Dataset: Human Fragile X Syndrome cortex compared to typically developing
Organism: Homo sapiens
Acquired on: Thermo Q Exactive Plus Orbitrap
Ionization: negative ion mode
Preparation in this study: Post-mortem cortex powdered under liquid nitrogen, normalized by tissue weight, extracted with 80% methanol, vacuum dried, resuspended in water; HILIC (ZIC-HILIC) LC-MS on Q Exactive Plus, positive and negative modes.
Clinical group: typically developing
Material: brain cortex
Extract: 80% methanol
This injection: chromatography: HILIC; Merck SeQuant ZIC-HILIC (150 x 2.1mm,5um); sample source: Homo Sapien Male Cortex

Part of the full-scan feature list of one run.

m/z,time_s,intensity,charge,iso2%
118.950,851,3.1e4,-,-
121.028,853,2.9e5,-,-
90.970,853,1.9e5,-,-
94.992,853,1.5e5,-,-
140.964,853,1.2e5,-,-
131.034,854,5.3e4,-,-
74.992,857,1.9e5,-,-
78.958,859,1.8e5,-,-
123.901,860,5.9e4,-,-
143.107,862,2.3e5,-,-
128.034,862,1.6e5,-,-
131.035,862,7.7e4,-,-
162.066,862,4.2e4,-,-
146.071,862,3.7e4,-,-
186.078,862,3.7e4,-,-
78.958,863,2.0e5,-,-
125.035,863,3.3e4,-,-
121.051,867,5.6e4,-,-
125.096,867,3.1e4,-,-
74.992,869,1.9e5,-,-
254.982,869,7.0e4,-,-
75.993,869,3.3e4,-,-
138.940,869,3.2e4,-,-
140.965,872,1.2e5,-,-
109.040,875,2.9e5,-,-
129.091,875,1.7e5,-,-
145.051,875,1.6e5,-,-
136.051,875,1.1e5,-,-
175.062,875,5.9e4,-,-
93.008,875,4.9e4,-,-
124.050,875,4.6e4,-,-
99.019,875,4.4e4,-,-
177.077,875,3.9e4,-,-
144.056,875,3.6e4,-,-
202.073,875,3.4e4,-,-
198.078,875,3.2e4,-,-
146.035,875,3.1e4,-,-
89.020,875,3.1e4,-,-
166.061,875,3.0e4,-,-
143.107,878,2.7e5,-,-
128.034,878,2.2e5,-,-
131.035,878,5.0e4,-,-
149.046,878,3.4e4,-,-
166.053,879,3.7e5,-,-
162.960,881,1.2e5,-,-
90.970,885,2.0e5,-,-
78.958,885,1.7e5,-,-
131.035,888,7.2e4,-,-
119.024,888,3.1e4,-,-
143.107,889,2.6e5,-,-
74.992,891,2.0e5,-,-
149.046,891,5.7e4,-,-
131.035,891,5.5e4,-,-
121.040,892,1.4e5,-,-
129.091,894,1.8e5,-,-
128.034,894,1.7e5,-,-
140.965,894,1.3e5,-,-
121.028,895,2.7e5,-,-
145.051,897,1.5e5,-,-
131.035,897,9.9e4,-,-
107.024,897,7.9e4,-,-
186.078,897,5.3e4,-,-
160.051,897,4.9e4,-,-
93.008,897,4.0e4,-,-
198.078,897,3.6e4,-,-
166.061,897,3.6e4,-,-
152.046,897,3.1e4,-,-
228.089,897,2.9e4,-,-
78.958,901,1.7e5,-,-
109.040,903,2.8e5,-,-
143.107,903,2.6e5,-,-
187.062,903,5.2e4,-,-
216.089,903,5.0e4,-,-
173.046,903,4.6e4,-,-
119.024,903,4.3e4,-,-
135.055,903,3.4e4,-,-
190.073,903,3.4e4,-,-
116.024,903,3.0e4,-,-
94.992,904,2.2e5,-,-
186.078,904,6.8e4,-,-
144.056,904,4.5e4,-,-
202.073,904,4.2e4,-,-
96.968,905,1.6e5,-,-
131.035,905,1.0e5,-,-
189.077,905,5.4e4,-,-
121.028,908,3.0e5,-,-
128.034,908,2.0e5,-,-
114.055,908,2.0e5,-,-
162.959,908,1.1e5,-,-
105.935,910,7.3e4,-,-
107.933,910,3.4e4,-,-
145.051,911,1.8e5,-,-
131.035,911,1.4e5,-,-
157.051,911,1.1e5,-,-
161.045,911,7.1e4,-,-
172.062,911,5.7e4,-,-
146.035,911,4.6e4,-,-
146.071,911,3.9e4,-,-
121.028,913,2.9e5,-,-
121.040,913,1.4e5,-,-
